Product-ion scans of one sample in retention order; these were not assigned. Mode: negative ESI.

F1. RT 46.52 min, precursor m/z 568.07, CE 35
Large [over 25%]: 347.94
Medium [5 to 25%]: 207.09, 304.05
Small [up to 5%]: 218.99, 250.91, 324.85, 348.92, 500.64, 510.98, 521.11

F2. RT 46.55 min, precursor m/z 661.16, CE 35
Large [over 25%]: 499.00, 499.99, 514.99, 599.30, 600.27
Medium [5 to 25%]: 353.13, 515.98, 601.27
Small [up to 5%]: 497.02, 613.33

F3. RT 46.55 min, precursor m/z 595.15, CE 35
Large [over 25%]: 271.02
Medium [5 to 25%]: 272.09, 323.01, 526.71
Small [up to 5%]: 176.93, 285.21, 304.13, 524.76, 525.84, 534.93

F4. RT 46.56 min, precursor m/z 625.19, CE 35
Large [over 25%]: 271.01
Medium [5 to 25%]: 251.05, 272.06, 353.07, 460.29
Small [up to 5%]: 446.07, 461.21, 579.04, 607.07, 608.07

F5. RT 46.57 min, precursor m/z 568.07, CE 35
Large [over 25%]: 347.90
Medium [5 to 25%]: 206.94, 304.14, 348.92, 521.98
Small [up to 5%]: 327.20, 498.50, 500.75, 520.94, 523.01

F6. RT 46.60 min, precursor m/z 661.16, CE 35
Large [over 25%]: 498.96, 514.98, 599.27, 600.29
Medium [5 to 25%]: 499.94, 516.12, 601.32
Small [up to 5%]: 353.06, 496.96, 591.80

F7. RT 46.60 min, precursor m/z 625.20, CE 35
Large [over 25%]: 270.97
Medium [5 to 25%]: 250.98, 272.05, 353.02, 460.16, 607.20
Small [up to 5%]: 446.10, 461.16, 475.07, 578.97

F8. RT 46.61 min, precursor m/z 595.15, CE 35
Large [over 25%]: 270.99
Medium [5 to 25%]: 272.08, 323.05
Small [up to 5%]: 304.96, 324.22, 524.79, 526.73, 535.97, 548.98

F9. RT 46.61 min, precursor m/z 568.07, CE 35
Large [over 25%]: 347.77
Medium [5 to 25%]: 207.10, 304.01, 500.56
Small [up to 5%]: 218.91, 322.87, 432.58, 498.73, 521.89, 524.73

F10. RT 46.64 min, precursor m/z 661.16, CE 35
Large [over 25%]: 499.03, 599.33, 600.31
Medium [5 to 25%]: 500.04, 515.06, 516.04, 601.29
Small [up to 5%]: 353.11, 591.91, 613.34

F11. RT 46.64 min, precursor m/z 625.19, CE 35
Large [over 25%]: 270.94
Medium [5 to 25%]: 251.04, 271.94, 352.99, 460.01, 607.07
Small [up to 5%]: 209.09, 461.15, 475.01

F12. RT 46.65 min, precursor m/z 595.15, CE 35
Large [over 25%]: 271.03
Medium [5 to 25%]: 272.06, 323.13
Small [up to 5%]: 324.21, 525.97, 526.84, 549.79

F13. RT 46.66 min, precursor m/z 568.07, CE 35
Large [over 25%]: 347.85
Medium [5 to 25%]: 207.02, 219.01, 304.04, 521.92
Small [up to 5%]: 348.96, 484.34, 500.65, 511.42, 524.33

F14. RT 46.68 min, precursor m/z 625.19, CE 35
Large [over 25%]: 271.00
Medium [5 to 25%]: 272.07, 353.07
Small [up to 5%]: 209.17, 251.15, 460.17, 474.95, 607.19

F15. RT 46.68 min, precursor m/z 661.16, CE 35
Large [over 25%]: 498.99, 599.25, 600.30
Medium [5 to 25%]: 499.96, 514.97, 601.27
Small [up to 5%]: 592.04, 592.90

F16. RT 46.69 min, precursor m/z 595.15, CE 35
Large [over 25%]: 271.09
Medium [5 to 25%]: 272.03, 323.11, 526.83
Small [up to 5%]: 305.08, 324.11, 451.90, 524.75, 525.83, 549.12

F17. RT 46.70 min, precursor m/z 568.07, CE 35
Large [over 25%]: 347.89
Medium [5 to 25%]: 207.02, 304.17
Small [up to 5%]: 219.04, 348.78, 430.67, 483.69, 510.90, 521.64, 544.78

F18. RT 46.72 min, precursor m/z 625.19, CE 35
Large [over 25%]: 271.00
Medium [5 to 25%]: 251.12, 272.03, 353.01
Small [up to 5%]: 354.14, 460.19, 474.94, 607.09, 608.08

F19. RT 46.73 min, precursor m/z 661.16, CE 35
Large [over 25%]: 599.36, 600.30
Medium [5 to 25%]: 499.04, 500.08, 515.06, 601.35
Small [up to 5%]: 591.89

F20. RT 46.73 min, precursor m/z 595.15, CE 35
Large [over 25%]: 271.05
Medium [5 to 25%]: 272.07, 304.06, 323.11, 526.06, 526.83
Small [up to 5%]: 449.26, 524.84, 535.01, 549.30

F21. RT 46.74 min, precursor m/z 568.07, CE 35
Large [over 25%]: 347.80
Medium [5 to 25%]: 206.97, 304.10, 348.70, 500.99, 521.64, 524.37
Small [up to 5%]: 432.68, 498.96, 548.48

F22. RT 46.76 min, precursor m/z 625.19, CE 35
Large [over 25%]: 271.04
Medium [5 to 25%]: 251.00, 272.03, 352.96
Small [up to 5%]: 209.05, 354.07, 475.10, 607.20

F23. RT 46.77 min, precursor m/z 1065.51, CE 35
Large [over 25%]: 609.29, 771.37, 903.26, 933.31, 934.43
Medium [5 to 25%]: 610.37, 904.44, 915.31, 1019.88, 1047.25

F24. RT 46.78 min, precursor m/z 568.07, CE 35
Large [over 25%]: 347.82
Medium [5 to 25%]: 207.03, 304.15, 348.89, 521.91
Small [up to 5%]: 432.56, 476.36, 498.87, 510.90, 520.86

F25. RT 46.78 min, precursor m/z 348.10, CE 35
Large [over 25%]: 207.01, 290.85, 304.08
Medium [5 to 25%]: 208.01, 305.07
Small [up to 5%]: 291.85, 292.82

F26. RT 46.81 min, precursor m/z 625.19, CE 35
Large [over 25%]: 270.98
Medium [5 to 25%]: 251.11, 272.01, 352.99
Small [up to 5%]: 353.94, 607.13

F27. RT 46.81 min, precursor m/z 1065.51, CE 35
Large [over 25%]: 609.25, 903.33, 904.36, 933.28, 934.42
Medium [5 to 25%]: 610.20, 771.27, 772.32, 915.25, 1047.32

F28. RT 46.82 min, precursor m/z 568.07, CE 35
Large [over 25%]: 347.83
Medium [5 to 25%]: 207.09, 304.18, 348.84, 521.83
Small [up to 5%]: 218.97, 322.91, 499.06, 500.78, 520.68

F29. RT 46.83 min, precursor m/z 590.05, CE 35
Large [over 25%]: 206.97, 304.06, 448.98, 522.15, 522.78, 531.92
Medium [5 to 25%]: 305.13, 450.00, 533.05, 543.60

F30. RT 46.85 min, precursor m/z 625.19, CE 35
Large [over 25%]: 270.97
Medium [5 to 25%]: 251.10, 272.02, 353.06, 607.04
Small [up to 5%]: 292.91, 327.80, 475.17, 565.97, 579.13

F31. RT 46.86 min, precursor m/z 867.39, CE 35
Large [over 25%]: 660.92, 668.06, 709.96, 822.94
Medium [5 to 25%]: 499.30, 506.78, 524.93, 669.16, 804.87, 847.04

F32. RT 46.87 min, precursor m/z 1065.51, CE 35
Large [over 25%]: 609.32, 903.30, 933.30, 934.33
Medium [5 to 25%]: 610.38, 771.34, 904.41, 915.44, 1047.17, 1048.38

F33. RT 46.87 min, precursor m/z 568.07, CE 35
Large [over 25%]: 347.90
Medium [5 to 25%]: 207.02, 304.07, 349.00
Small [up to 5%]: 218.94, 357.04, 510.72, 521.67, 543.87, 544.91

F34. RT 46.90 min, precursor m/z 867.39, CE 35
Large [over 25%]: 661.18, 668.09, 709.97, 822.94
Medium [5 to 25%]: 340.93, 499.26, 506.85, 524.87, 669.12, 847.10

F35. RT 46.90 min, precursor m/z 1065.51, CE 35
Large [over 25%]: 609.37, 771.33, 903.34, 933.32, 934.37
Medium [5 to 25%]: 610.42, 717.48, 904.35, 915.29, 1047.25

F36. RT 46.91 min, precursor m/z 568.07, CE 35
Large [over 25%]: 347.90
Medium [5 to 25%]: 207.04, 303.92, 348.94, 498.76, 521.88
Small [up to 5%]: 218.99, 500.76, 508.70, 520.38

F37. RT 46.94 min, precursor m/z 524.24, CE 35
Large [over 25%]: 305.98
Medium [5 to 25%]: 307.12, 464.83, 466.79
Small [up to 5%]: 272.09, 287.93

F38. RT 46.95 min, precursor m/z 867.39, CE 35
Large [over 25%]: 524.82, 661.22, 668.09, 669.11, 709.88, 823.07
Medium [5 to 25%]: 506.85, 710.95, 805.00, 822.29

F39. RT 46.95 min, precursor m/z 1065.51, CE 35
Large [over 25%]: 609.30, 903.24, 933.33, 934.34
Medium [5 to 25%]: 610.35, 771.36, 904.37, 915.26, 1019.59, 1047.36

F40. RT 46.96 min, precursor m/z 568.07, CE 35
Large [over 25%]: 347.86
Medium [5 to 25%]: 206.99, 304.05, 348.96, 432.51
Small [up to 5%]: 218.82, 271.06, 500.18, 506.30, 524.83

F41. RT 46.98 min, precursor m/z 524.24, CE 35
Large [over 25%]: 305.98
Medium [5 to 25%]: 306.99, 464.77, 466.77
Small [up to 5%]: 288.04

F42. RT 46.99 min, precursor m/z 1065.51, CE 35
Large [over 25%]: 609.37, 771.37, 903.22, 933.37, 934.46
Medium [5 to 25%]: 610.47, 904.46, 915.26, 1047.35, 1048.37

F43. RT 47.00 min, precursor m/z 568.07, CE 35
Large [over 25%]: 347.84
Medium [5 to 25%]: 207.03, 304.04, 500.65, 510.55, 521.87
Small [up to 5%]: 283.15, 485.79, 499.69, 544.71

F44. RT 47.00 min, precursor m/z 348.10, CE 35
Large [over 25%]: 207.01, 290.94, 303.99
Medium [5 to 25%]: 208.09, 304.97
Small [up to 5%]: 209.13, 291.94, 292.89

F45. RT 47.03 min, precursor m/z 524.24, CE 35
Large [over 25%]: 306.02
Medium [5 to 25%]: 307.01, 464.84, 466.75

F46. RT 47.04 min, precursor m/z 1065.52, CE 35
Large [over 25%]: 609.33, 903.27, 933.31, 934.42
Medium [5 to 25%]: 610.32, 771.34, 772.46, 904.46, 915.16, 1047.45

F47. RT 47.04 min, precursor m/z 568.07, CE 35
Large [over 25%]: 347.86
Medium [5 to 25%]: 207.09, 271.14, 304.07, 500.68, 508.85, 521.09, 521.76, 544.66
Small [up to 5%]: 536.24

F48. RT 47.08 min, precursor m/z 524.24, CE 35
Large [over 25%]: 306.06
Medium [5 to 25%]: 307.06, 464.75, 466.74
Small [up to 5%]: 272.05, 465.76

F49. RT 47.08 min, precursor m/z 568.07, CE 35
Large [over 25%]: 207.09, 347.92
Medium [5 to 25%]: 219.05, 303.94, 348.99, 520.58
Small [up to 5%]: 402.91, 484.63, 521.54, 536.07

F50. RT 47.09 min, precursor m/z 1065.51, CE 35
Large [over 25%]: 609.30, 771.38, 903.33, 933.34, 934.35
Medium [5 to 25%]: 610.34, 772.37, 904.41, 915.40, 1047.34

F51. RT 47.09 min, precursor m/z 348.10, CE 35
Large [over 25%]: 207.01, 290.85, 304.00
Medium [5 to 25%]: 208.11, 305.05
Small [up to 5%]: 291.88, 292.94

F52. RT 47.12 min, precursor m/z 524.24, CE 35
Large [over 25%]: 306.02
Medium [5 to 25%]: 464.70, 466.74
Small [up to 5%]: 272.03, 287.99, 307.06, 465.67, 467.76

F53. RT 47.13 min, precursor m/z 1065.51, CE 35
Large [over 25%]: 609.29, 903.29, 904.41, 933.29, 934.44
Medium [5 to 25%]: 610.22, 771.21, 772.31, 1020.00, 1047.46

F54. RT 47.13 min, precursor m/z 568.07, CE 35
Large [over 25%]: 347.82
Medium [5 to 25%]: 206.96, 218.99, 304.07, 500.79, 521.52
Small [up to 5%]: 348.81, 498.79, 522.39, 535.06

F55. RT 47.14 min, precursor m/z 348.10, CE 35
Large [over 25%]: 206.97, 290.81, 304.01
Medium [5 to 25%]: 208.11, 304.98
Small [up to 5%]: 291.94, 292.89

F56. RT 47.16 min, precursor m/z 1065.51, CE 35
Large [over 25%]: 609.25, 771.37, 903.27, 904.47, 933.33, 934.34
Medium [5 to 25%]: 717.25, 772.48, 1020.20, 1047.37

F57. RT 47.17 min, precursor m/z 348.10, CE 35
Large [over 25%]: 206.96, 290.79, 304.00
Medium [5 to 25%]: 208.01, 305.08
Small [up to 5%]: 292.86, 306.08

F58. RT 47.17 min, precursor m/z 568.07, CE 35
Large [over 25%]: 347.76
Medium [5 to 25%]: 206.97, 304.06, 432.43, 521.13, 521.82
Small [up to 5%]: 500.64, 510.56, 520.37, 535.23

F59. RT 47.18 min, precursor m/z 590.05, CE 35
Large [over 25%]: 207.01, 303.94, 448.77, 522.87, 531.86
Medium [5 to 25%]: 305.07, 450.07, 533.03, 542.64, 567.01

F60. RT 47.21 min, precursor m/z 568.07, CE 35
Large [over 25%]: 347.94
Medium [5 to 25%]: 207.01, 304.08, 520.78, 521.81, 535.30
Small [up to 5%]: 322.85, 348.98, 500.61, 508.80

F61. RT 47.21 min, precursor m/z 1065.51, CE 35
Large [over 25%]: 609.31, 903.23, 904.49, 933.29, 934.41
Medium [5 to 25%]: 610.46, 771.39, 772.42, 1019.81, 1047.44

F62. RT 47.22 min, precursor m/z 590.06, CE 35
Large [over 25%]: 206.96, 304.06, 448.94, 522.88, 531.92, 543.96
Medium [5 to 25%]: 449.93, 521.93, 541.81, 542.59

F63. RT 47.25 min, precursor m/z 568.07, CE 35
Large [over 25%]: 207.07, 347.92
Medium [5 to 25%]: 304.06, 498.77, 500.57, 519.91, 521.00, 522.11, 535.17
Small [up to 5%]: 348.94

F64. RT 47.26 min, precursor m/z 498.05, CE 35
Large [over 25%]: 309.00, 410.07, 453.88, 454.89
Medium [5 to 25%]: 310.04, 311.08, 411.06, 435.96
Small [up to 5%]: 326.99, 437.03

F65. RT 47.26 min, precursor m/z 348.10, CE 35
Large [over 25%]: 206.97, 290.83, 304.02
Medium [5 to 25%]: 208.08, 305.03
Small [up to 5%]: 291.86, 292.94

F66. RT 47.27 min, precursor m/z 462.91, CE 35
Large [over 25%]: 404.83
Medium [5 to 25%]: 218.95, 220.98, 403.72, 405.94
Small [up to 5%]: 160.99, 220.01, 395.00, 417.72

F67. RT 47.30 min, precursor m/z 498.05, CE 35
Large [over 25%]: 308.97, 410.00, 453.89
Medium [5 to 25%]: 310.00, 311.02, 411.08, 435.98, 454.94
Small [up to 5%]: 327.02, 375.94

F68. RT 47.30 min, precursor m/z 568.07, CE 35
Large [over 25%]: 347.81, 520.85
Medium [5 to 25%]: 207.02, 219.00, 304.14, 521.99
Small [up to 5%]: 498.74, 506.26, 522.87, 523.82

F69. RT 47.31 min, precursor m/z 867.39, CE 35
Large [over 25%]: 668.11, 710.02, 711.05, 823.00
Medium [5 to 25%]: 457.26, 506.92, 524.68, 619.20, 669.09, 824.10

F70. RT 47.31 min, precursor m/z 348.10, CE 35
Large [over 25%]: 206.92, 290.87, 304.04
Medium [5 to 25%]: 207.98, 305.02
Small [up to 5%]: 291.96

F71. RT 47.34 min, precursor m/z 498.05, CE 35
Large [over 25%]: 308.98, 410.04, 453.93
Medium [5 to 25%]: 310.04, 311.11, 411.10, 435.97, 454.89
Small [up to 5%]: 376.04, 437.07

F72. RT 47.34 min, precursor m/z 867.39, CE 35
Large [over 25%]: 382.74, 524.85, 668.09, 710.02, 822.96
Medium [5 to 25%]: 457.36, 506.88, 669.15, 711.12, 820.10

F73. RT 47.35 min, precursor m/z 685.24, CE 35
Large [over 25%]: 637.98, 638.99, 667.11
Medium [5 to 25%]: 459.61, 549.63, 615.47, 635.73, 639.81, 648.81, 654.04

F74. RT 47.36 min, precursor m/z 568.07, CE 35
Large [over 25%]: 206.94, 347.82, 520.90, 521.93
Medium [5 to 25%]: 304.11, 519.99
Small [up to 5%]: 349.02, 499.96, 510.87, 529.32

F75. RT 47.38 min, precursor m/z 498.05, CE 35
Large [over 25%]: 309.03, 410.08, 453.92
Medium [5 to 25%]: 310.03, 311.00, 411.09, 436.03, 454.98
Small [up to 5%]: 376.17, 436.98

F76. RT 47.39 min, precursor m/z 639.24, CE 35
Large [over 25%]: 621.05, 622.19
Medium [5 to 25%]: 460.09, 486.19, 545.02, 578.17
Small [up to 5%]: 484.12, 546.06, 579.11, 593.03

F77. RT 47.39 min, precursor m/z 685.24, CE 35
Large [over 25%]: 638.28, 639.07
Medium [5 to 25%]: 270.98, 607.12, 616.52, 627.69, 639.85, 640.50, 654.04, 661.73

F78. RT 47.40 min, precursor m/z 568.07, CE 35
Large [over 25%]: 347.82, 520.84, 521.91
Medium [5 to 25%]: 207.07, 304.03, 519.81
Small [up to 5%]: 325.01, 498.95, 508.91, 548.09

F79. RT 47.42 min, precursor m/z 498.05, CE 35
Large [over 25%]: 309.00, 409.98, 453.94
Medium [5 to 25%]: 310.03, 311.05, 411.13, 436.00, 454.97
Small [up to 5%]: 375.99, 436.99

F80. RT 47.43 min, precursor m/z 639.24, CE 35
Large [over 25%]: 621.07, 622.13
Medium [5 to 25%]: 460.03, 545.02, 578.09
Small [up to 5%]: 484.05, 486.10, 486.93, 579.19, 593.00

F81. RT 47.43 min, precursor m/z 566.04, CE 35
Large [over 25%]: 519.90
Medium [5 to 25%]: 520.89

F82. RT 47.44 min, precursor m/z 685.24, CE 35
Large [over 25%]: 638.96
Medium [5 to 25%]: 462.42, 593.32, 638.06, 639.65, 661.56, 665.61, 667.30, 669.19, 676.98

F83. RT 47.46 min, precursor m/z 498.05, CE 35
Large [over 25%]: 309.00, 410.00, 453.94
Medium [5 to 25%]: 310.02, 311.05, 411.07, 435.95, 454.96
Small [up to 5%]: 326.95, 436.99

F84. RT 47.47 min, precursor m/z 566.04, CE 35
Large [over 25%]: 519.86
Small [up to 5%]: 520.92

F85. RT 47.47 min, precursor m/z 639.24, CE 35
Large [over 25%]: 621.06, 622.13
Medium [5 to 25%]: 460.16, 545.16, 578.04, 579.12
Small [up to 5%]: 484.14, 486.17, 546.13, 592.95

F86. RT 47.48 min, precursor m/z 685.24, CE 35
Large [over 25%]: 637.39, 638.42, 639.08
Medium [5 to 25%]: 413.37, 538.39, 613.31, 616.80, 639.79, 667.00, 667.95

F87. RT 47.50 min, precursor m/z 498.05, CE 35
Large [over 25%]: 309.04, 410.03, 453.89
Medium [5 to 25%]: 309.99, 310.97, 411.09, 436.00, 454.97
Small [up to 5%]: 376.12, 437.08

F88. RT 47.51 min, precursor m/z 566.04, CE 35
Large [over 25%]: 519.83
Small [up to 5%]: 520.89

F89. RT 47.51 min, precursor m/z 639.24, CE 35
Large [over 25%]: 621.02, 622.08
Medium [5 to 25%]: 460.04, 545.00, 578.05
Small [up to 5%]: 271.11, 328.03, 546.08, 579.21, 592.91

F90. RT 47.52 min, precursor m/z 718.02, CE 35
Large [over 25%]: 497.88
Medium [5 to 25%]: 281.24, 578.00, 639.08, 649.42, 650.36, 671.80, 673.06, 675.12
Small [up to 5%]: 669.83

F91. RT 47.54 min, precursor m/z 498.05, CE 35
Large [over 25%]: 308.99, 409.98, 453.87
Medium [5 to 25%]: 309.99, 310.96, 411.01, 435.96, 454.88
Small [up to 5%]: 376.10, 436.94

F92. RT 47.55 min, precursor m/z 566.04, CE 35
Large [over 25%]: 519.87
Small [up to 5%]: 520.99

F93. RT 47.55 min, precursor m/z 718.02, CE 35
Large [over 25%]: 498.00
Medium [5 to 25%]: 281.26, 578.02, 649.34, 670.71, 671.81, 673.09
Small [up to 5%]: 651.40, 674.08, 675.14

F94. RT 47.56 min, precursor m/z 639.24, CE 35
Large [over 25%]: 621.02, 622.08
Medium [5 to 25%]: 545.01, 578.05, 579.09, 592.93
Small [up to 5%]: 328.08, 460.16, 486.10, 546.14

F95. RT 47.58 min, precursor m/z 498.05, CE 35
Large [over 25%]: 308.98, 410.04, 453.90
Medium [5 to 25%]: 310.08, 311.10, 411.01, 436.05, 455.02
Small [up to 5%]: 327.00, 375.93

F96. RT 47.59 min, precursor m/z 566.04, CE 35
Large [over 25%]: 519.87
Small [up to 5%]: 520.93

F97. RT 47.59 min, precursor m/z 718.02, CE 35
Large [over 25%]: 497.95, 671.78
Medium [5 to 25%]: 281.22, 303.98, 577.92, 649.31, 670.58, 673.14, 687.27
Small [up to 5%]: 255.20

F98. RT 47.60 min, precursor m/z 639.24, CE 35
Large [over 25%]: 621.10, 622.18
Medium [5 to 25%]: 209.02, 328.10, 545.09, 578.08
Small [up to 5%]: 460.05, 546.16, 579.22, 592.85

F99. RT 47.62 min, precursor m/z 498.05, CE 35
Large [over 25%]: 309.00, 409.98, 453.93
Medium [5 to 25%]: 310.02, 311.04, 410.99, 435.96, 454.99
Small [up to 5%]: 376.04, 437.02

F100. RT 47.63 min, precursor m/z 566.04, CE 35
Large [over 25%]: 519.82
Medium [5 to 25%]: 520.76
